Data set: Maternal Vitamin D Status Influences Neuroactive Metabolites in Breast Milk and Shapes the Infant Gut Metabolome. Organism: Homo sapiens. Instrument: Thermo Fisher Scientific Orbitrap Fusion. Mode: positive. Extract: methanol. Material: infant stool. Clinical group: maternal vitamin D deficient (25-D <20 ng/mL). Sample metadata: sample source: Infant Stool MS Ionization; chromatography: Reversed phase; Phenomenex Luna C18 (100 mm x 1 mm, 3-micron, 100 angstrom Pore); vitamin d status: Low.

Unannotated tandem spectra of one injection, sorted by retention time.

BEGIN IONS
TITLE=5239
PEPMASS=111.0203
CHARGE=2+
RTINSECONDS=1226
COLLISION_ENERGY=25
69.045 28
82.452 5
87.004 88
87.506 8
88.004 7
88.503 9
89.507 14
90.948 11
96.009 38
97.010 74
97.398 5
97.508 7
98.512 100
99.014 9
99.512 19
100.011 10
106.015 24
108.517 51
111.020 23
113.568 5
113.964 85
115.964 30
116.776 5
116.972 14
125.898 5
126.847 6
130.669 5
131.974 61
133.975 18
139.988 6
154.990 28
156.990 6
160.283 5
173.541 8
185.748 5
202.078 12
END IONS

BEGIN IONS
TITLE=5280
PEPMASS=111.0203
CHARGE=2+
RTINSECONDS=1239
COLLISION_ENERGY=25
56.121 3
66.529 4
69.045 18
72.937 4
77.999 22
78.999 4
87.004 100
87.506 6
88.004 69
88.503 11
89.507 10
90.948 7
96.009 7
97.010 16
98.512 31
99.014 6
99.512 28
100.011 5
111.020 5
113.964 69
115.964 35
116.962 4
116.972 10
131.974 28
133.975 19
171.264 4
173.545 7
202.078 8
END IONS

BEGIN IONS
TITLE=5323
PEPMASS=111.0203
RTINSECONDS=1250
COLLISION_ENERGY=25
57.085 8
65.031 6
69.045 47
87.004 100
90.948 16
96.009 45
97.009 93
100.011 13
106.015 25
111.020 31
END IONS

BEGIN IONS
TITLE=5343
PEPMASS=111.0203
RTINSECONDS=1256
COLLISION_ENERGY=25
58.908 7
63.902 8
69.045 58
69.995 8
70.896 9
87.004 100
88.004 12
90.948 19
96.009 69
97.009 85
100.011 13
106.015 38
108.958 10
111.020 35
END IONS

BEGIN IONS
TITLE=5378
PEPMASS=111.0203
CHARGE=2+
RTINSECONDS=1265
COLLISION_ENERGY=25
69.045 43
84.727 6
87.004 84
88.004 15
88.138 8
88.331 6
88.503 25
93.154 6
96.009 48
97.009 82
97.509 11
98.512 100
99.014 9
99.512 26
100.011 14
106.015 21
108.517 50
111.020 33
113.964 84
115.964 45
116.972 14
131.974 58
133.975 19
153.537 6
154.990 28
156.990 13
157.989 7
163.871 7
183.594 7
201.503 6
202.078 17
END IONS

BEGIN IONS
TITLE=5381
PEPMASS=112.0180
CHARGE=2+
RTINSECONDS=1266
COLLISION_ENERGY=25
56.206 9
66.166 8
74.559 9
75.344 9
88.004 100
88.503 66
89.002 75
97.009 32
97.511 10
98.007 17
99.512 39
100.011 15
100.510 30
115.964 53
116.962 15
116.972 13
117.960 35
133.975 23
171.356 11
173.543 18
202.078 23
END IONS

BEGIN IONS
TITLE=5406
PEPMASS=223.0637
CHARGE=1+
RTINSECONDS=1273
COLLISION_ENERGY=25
113.964 22
114.948 12
127.980 14
131.974 22
132.959 29
141.958 26
149.023 20
155.975 96
156.983 33
159.969 27
174.993 9
177.127 12
177.956 67
178.990 42
179.999 11
200.972 100
202.078 22
223.063 25
END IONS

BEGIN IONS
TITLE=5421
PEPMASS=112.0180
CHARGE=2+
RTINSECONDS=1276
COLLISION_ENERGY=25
66.380 7
67.770 8
78.999 8
88.004 100
88.503 32
88.506 12
89.002 48
93.539 9
97.009 30
98.007 24
99.512 42
100.011 10
100.339 7
100.510 18
115.964 48
116.962 12
116.972 11
117.959 28
133.974 11
135.970 11
144.515 10
164.533 8
173.542 24
173.550 15
202.078 19
END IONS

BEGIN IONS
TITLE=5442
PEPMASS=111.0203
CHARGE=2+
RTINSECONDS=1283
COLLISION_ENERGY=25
55.702 6
62.541 7
69.045 49
78.609 6
79.993 7
87.004 83
87.506 10
88.004 8
88.503 19
89.507 9
90.948 10
96.009 62
97.010 85
98.512 100
99.512 29
100.011 16
106.015 20
108.517 51
111.020 29
113.964 82
115.226 7
115.964 31
116.972 11
125.458 8
128.365 6
131.534 7
131.974 67
133.975 17
154.990 30
156.991 8
173.548 8
185.830 7
202.078 17
END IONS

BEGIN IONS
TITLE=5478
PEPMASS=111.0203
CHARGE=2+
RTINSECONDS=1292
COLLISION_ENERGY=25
58.060 5
69.045 43
81.279 6
87.004 70
88.004 6
88.503 20
90.189 6
92.914 7
96.009 49
97.009 88
98.512 100
99.013 5
99.512 33
100.011 19
106.015 24
107.542 6
108.518 67
108.777 6
111.020 30
113.917 6
113.964 70
114.168 6
115.964 42
116.599 5
116.972 16
131.974 41
133.975 21
145.950 6
154.990 27
156.990 12
163.479 6
173.542 14
173.551 13
177.413 5
185.229 6
202.078 14
END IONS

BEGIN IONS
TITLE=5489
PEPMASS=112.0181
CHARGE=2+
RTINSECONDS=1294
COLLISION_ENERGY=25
60.433 8
61.735 10
74.183 10
80.511 9
84.805 8
88.004 100
88.503 39
89.002 68
91.401 8
97.010 34
98.007 18
99.512 38
100.011 10
100.510 23
115.964 39
116.962 11
116.972 13
117.959 31
123.300 9
133.975 21
150.274 9
150.933 15
150.940 10
160.494 9
173.549 10
202.078 21
END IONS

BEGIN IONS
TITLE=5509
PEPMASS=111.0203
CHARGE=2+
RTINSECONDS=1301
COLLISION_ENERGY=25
53.173 5
56.532 5
60.544 5
69.045 40
72.937 6
77.999 31
87.004 100
87.506 8
88.004 94
88.503 20
88.506 6
89.507 7
90.557 5
90.948 11
96.009 7
97.009 25
98.512 35
99.512 42
101.673 5
111.020 8
113.964 83
115.964 55
116.962 8
116.972 17
126.692 5
131.974 25
133.975 14
154.430 5
154.990 6
159.778 5
173.542 12
173.551 10
202.078 11
END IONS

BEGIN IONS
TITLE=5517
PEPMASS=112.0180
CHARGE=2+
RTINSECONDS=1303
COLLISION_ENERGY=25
56.840 8
57.260 6
63.716 9
66.417 7
88.004 100
88.503 31
88.506 9
89.002 53
97.010 25
98.007 11
99.512 34
100.011 8
100.510 17
102.344 7
109.990 8
115.964 35
116.962 11
116.972 13
117.960 20
118.967 11
133.975 18
135.970 10
150.926 8
150.934 7
173.544 12
174.538 8
192.654 7
202.078 18
END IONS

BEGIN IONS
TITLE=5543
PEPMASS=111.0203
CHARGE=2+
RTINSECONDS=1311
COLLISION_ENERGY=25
55.054 8
60.225 6
69.045 42
72.937 7
87.004 84
88.005 8
88.503 18
90.948 11
92.407 8
96.009 39
97.010 100
98.512 95
99.512 39
100.011 19
106.015 34
108.456 6
108.518 60
111.020 34
113.964 89
115.964 43
116.972 14
131.974 68
133.975 25
139.987 6
141.671 7
154.990 17
156.990 13
173.542 24
194.709 7
202.078 16
204.383 6
END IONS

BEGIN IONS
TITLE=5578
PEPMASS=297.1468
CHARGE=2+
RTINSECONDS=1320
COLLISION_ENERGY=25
75.957 32
96.752 24
113.996 25
122.778 22
135.286 26
173.543 100
202.078 61
225.094 25
246.189 25
249.883 24
271.983 35
279.232 45
299.062 100
END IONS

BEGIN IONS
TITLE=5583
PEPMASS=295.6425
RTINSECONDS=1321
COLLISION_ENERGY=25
69.070 37
88.971 34
95.086 45
131.862 39
150.931 33
202.078 100
214.812 37
277.216 50
END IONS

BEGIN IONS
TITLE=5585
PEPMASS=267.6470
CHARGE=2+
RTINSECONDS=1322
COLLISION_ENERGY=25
74.652 38
82.155 38
88.130 38
88.927 35
95.085 49
103.203 35
136.620 44
164.780 43
173.545 82
202.078 100
206.205 36
262.820 39
279.570 38
291.659 42
417.852 52
END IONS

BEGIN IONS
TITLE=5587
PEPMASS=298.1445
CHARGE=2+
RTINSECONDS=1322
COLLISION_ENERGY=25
77.242 35
79.602 37
90.229 41
103.126 34
105.187 39
131.681 34
142.819 41
173.544 67
202.078 100
207.296 40
214.805 36
344.520 46
348.555 37
394.000 40
403.744 48
436.111 41
452.322 40
562.739 41
END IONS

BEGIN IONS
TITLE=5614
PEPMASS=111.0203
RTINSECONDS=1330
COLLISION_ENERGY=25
54.973 6
69.045 43
72.937 11
77.999 24
87.004 100
88.004 99
90.948 18
94.865 6
96.009 7
97.010 32
109.117 5
END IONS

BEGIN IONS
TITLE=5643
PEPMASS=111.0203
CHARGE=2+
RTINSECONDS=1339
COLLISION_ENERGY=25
69.045 41
77.999 28
78.999 7
83.961 4
87.004 100
88.004 83
88.503 20
88.506 5
89.507 18
90.507 6
90.948 11
94.507 5
96.863 5
97.009 24
97.661 4
98.512 29
99.512 34
99.745 5
100.011 6
100.167 5
108.820 5
113.230 5
113.964 84
115.964 35
116.010 5
116.972 15
124.893 5
131.974 26
133.974 21
143.909 5
151.935 5
154.990 5
158.867 5
173.548 8
177.839 5
202.078 13
END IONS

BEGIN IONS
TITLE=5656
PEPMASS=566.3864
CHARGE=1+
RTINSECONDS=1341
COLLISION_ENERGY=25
165.091 100
166.094 6
202.078 4
205.122 5
426.349 6
427.357 70
428.360 20
548.374 4
566.387 4
END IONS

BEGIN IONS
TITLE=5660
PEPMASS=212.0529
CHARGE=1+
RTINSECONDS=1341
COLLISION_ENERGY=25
71.044 2
81.070 3
81.935 3
83.086 5
99.954 3
114.971 7
128.951 9
137.988 3
146.962 5
201.896 3
202.078 7
212.053 100
END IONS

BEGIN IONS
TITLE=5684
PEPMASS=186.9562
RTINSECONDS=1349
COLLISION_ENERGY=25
55.934 61
59.016 50
114.971 64
130.159 100
144.123 49
149.133 48
END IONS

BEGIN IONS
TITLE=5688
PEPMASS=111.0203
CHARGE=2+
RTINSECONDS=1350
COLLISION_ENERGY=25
55.054 6
55.074 5
55.265 6
57.614 5
63.723 5
68.339 5
69.045 46
77.999 40
87.004 100
87.505 5
88.004 94
88.503 25
89.507 6
90.507 5
90.948 7
94.597 5
96.009 9
97.010 38
98.512 32
99.512 35
100.011 7
113.863 6
113.964 71
115.964 47
116.962 5
116.972 14
131.264 5
131.974 28
133.974 23
173.548 8
192.039 6
202.078 13
END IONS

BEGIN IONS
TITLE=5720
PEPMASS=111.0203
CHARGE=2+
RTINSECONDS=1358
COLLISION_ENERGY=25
68.942 4
69.045 37
72.937 5
77.413 4
77.999 24
79.498 6
87.004 100
87.504 5
88.004 80
88.503 18
89.507 11
90.507 8
90.948 7
96.009 6
97.009 25
98.512 34
99.512 42
111.021 5
113.964 65
115.964 43
116.972 10
131.974 29
133.975 15
150.933 5
154.990 5
169.714 5
171.072 5
173.542 7
183.161 5
202.078 10
END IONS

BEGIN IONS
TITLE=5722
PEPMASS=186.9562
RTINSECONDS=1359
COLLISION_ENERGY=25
55.934 72
100.075 100
181.951 73
185.159 68
END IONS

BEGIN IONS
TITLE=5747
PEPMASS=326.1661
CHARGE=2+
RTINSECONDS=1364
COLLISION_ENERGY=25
80.742 7
83.712 8
95.016 9
98.984 100
109.241 7
119.925 7
134.257 7
145.919 7
150.931 8
150.937 12
173.549 8
174.992 47
179.364 6
193.036 8
202.078 19
236.171 7
251.001 22
261.895 30
262.895 7
400.077 7
END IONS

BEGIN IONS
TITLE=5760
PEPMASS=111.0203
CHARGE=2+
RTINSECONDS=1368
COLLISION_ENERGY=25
60.457 5
62.579 6
69.045 40
71.234 5
73.979 5
77.999 19
80.542 4
83.249 5
85.554 5
87.004 100
88.004 83
88.503 19
89.507 8
90.948 8
94.163 5
96.009 8
97.010 25
98.512 36
99.512 37
100.011 8
103.149 5
111.020 8
113.964 81
115.964 45
116.972 8
131.974 29
133.975 16
134.751 5
150.935 6
152.762 5
163.927 5
202.078 12
209.841 5
END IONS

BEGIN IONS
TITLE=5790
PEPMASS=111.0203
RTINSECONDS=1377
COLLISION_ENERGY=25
54.991 8
60.020 9
69.045 50
72.937 14
87.004 78
88.004 10
90.948 19
93.091 8
96.009 54
97.009 100
100.011 23
106.015 30
108.958 10
111.020 22
END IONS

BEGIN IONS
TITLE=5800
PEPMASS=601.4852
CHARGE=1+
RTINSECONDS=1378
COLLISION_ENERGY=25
142.818 19
186.798 17
197.012 22
202.078 46
213.007 20
214.986 32
229.002 100
247.012 40
252.018 26
260.303 19
281.105 37
313.155 58
360.844 17
460.132 18
477.100 19
END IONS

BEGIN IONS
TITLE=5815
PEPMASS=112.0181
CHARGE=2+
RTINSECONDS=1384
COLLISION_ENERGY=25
53.238 14
59.373 14
63.135 12
65.963 13
85.083 12
88.503 72
97.010 100
98.007 74
99.512 23
100.011 44
100.510 39
105.866 13
106.015 32
107.013 22
108.518 60
109.515 46
112.018 27
115.964 65
116.972 29
117.959 35
133.974 36
134.973 18
138.731 15
165.834 15
173.548 28
202.078 35
223.510 14
END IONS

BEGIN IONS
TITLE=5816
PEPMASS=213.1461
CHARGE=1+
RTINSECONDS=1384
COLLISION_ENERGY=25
130.958 20
131.883 14
148.969 26
149.940 15
150.930 13
150.936 27
150.943 16
150.954 16
202.078 31
213.146 100
END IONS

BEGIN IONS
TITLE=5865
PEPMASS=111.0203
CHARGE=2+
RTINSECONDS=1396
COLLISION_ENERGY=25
61.179 6
63.402 5
69.045 52
72.389 6
77.999 23
79.498 8
86.064 6
87.004 100
87.505 7
88.004 84
88.503 27
88.506 8
89.507 14
90.483 5
97.010 29
98.233 6
98.512 35
99.512 47
108.958 7
113.964 81
115.964 39
116.962 10
116.972 16
127.254 7
127.735 5
131.974 36
133.974 17
134.972 8
151.845 6
173.541 9
173.548 10
177.780 6
202.078 15
END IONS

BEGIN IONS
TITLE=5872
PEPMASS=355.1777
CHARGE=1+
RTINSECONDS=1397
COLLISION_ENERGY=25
121.065 40
129.944 40
133.086 49
150.963 42
164.812 40
202.078 100
227.128 95
308.900 70
327.699 45
END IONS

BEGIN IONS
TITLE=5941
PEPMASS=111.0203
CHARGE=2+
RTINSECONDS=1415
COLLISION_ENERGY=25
66.464 8
69.045 74
74.995 7
75.499 7
87.004 94
88.503 23
91.006 9
96.009 37
97.010 87
97.509 8
98.512 100
99.512 45
100.011 36
100.534 8
106.015 12
108.517 67
111.020 27
113.964 80
115.964 37
116.972 19
124.644 8
131.533 12
131.974 73
133.975 27
154.990 41
156.990 10
202.078 19
END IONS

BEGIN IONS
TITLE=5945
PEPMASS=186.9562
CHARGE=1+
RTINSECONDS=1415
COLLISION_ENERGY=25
71.067 88
81.070 100
87.874 85
89.863 85
107.897 82
118.155 94
127.872 86
172.122 84
END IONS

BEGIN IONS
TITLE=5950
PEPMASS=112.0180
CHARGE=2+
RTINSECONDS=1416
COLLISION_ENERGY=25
60.745 10
72.637 10
72.816 9
73.265 8
79.498 12
79.764 12
82.333 9
82.671 9
88.004 100
88.503 29
88.506 10
89.002 42
97.010 29
98.007 20
99.512 26
100.510 25
113.954 10
115.964 48
116.962 12
116.972 22
117.960 22
133.975 18
135.970 11
140.975 11
150.940 12
154.285 11
173.541 14
202.078 21
END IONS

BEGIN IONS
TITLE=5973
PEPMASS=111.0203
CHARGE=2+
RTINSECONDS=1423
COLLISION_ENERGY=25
57.148 7
60.874 6
69.045 50
73.680 6
75.684 8
85.399 7
87.004 61
87.007 10
88.503 10
90.948 10
91.445 6
96.009 53
96.511 7
97.009 67
98.512 100
99.014 11
99.512 36
100.011 20
106.015 12
108.517 59
111.020 37
113.964 56
115.964 44
116.972 13
120.026 7
128.826 7
131.974 55
133.975 21
139.987 8
145.456 8
154.990 21
156.991 10
158.239 6
173.547 10
202.078 16
END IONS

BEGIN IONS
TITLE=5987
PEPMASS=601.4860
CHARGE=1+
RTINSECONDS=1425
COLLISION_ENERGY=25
87.122 9
142.168 9
143.059 10
144.014 10
144.097 11
177.009 11
197.012 27
202.078 24
202.094 8
213.007 22
214.986 38
229.001 100
232.997 13
236.023 10
247.012 19
252.018 15
267.090 17
281.105 12
283.084 22
297.101 11
313.155 59
314.159 84
315.160 30
362.383 12
493.914 9
END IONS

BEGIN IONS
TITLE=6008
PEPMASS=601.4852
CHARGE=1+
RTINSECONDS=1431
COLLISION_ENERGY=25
134.979 3
197.012 8
198.991 3
202.078 9
213.007 11
214.986 8
229.001 35
232.997 7
238.002 4
247.012 10
248.012 3
252.017 7
267.090 8
281.105 8
283.085 7
297.101 5
313.155 16
314.158 26
315.161 9
601.487 100
END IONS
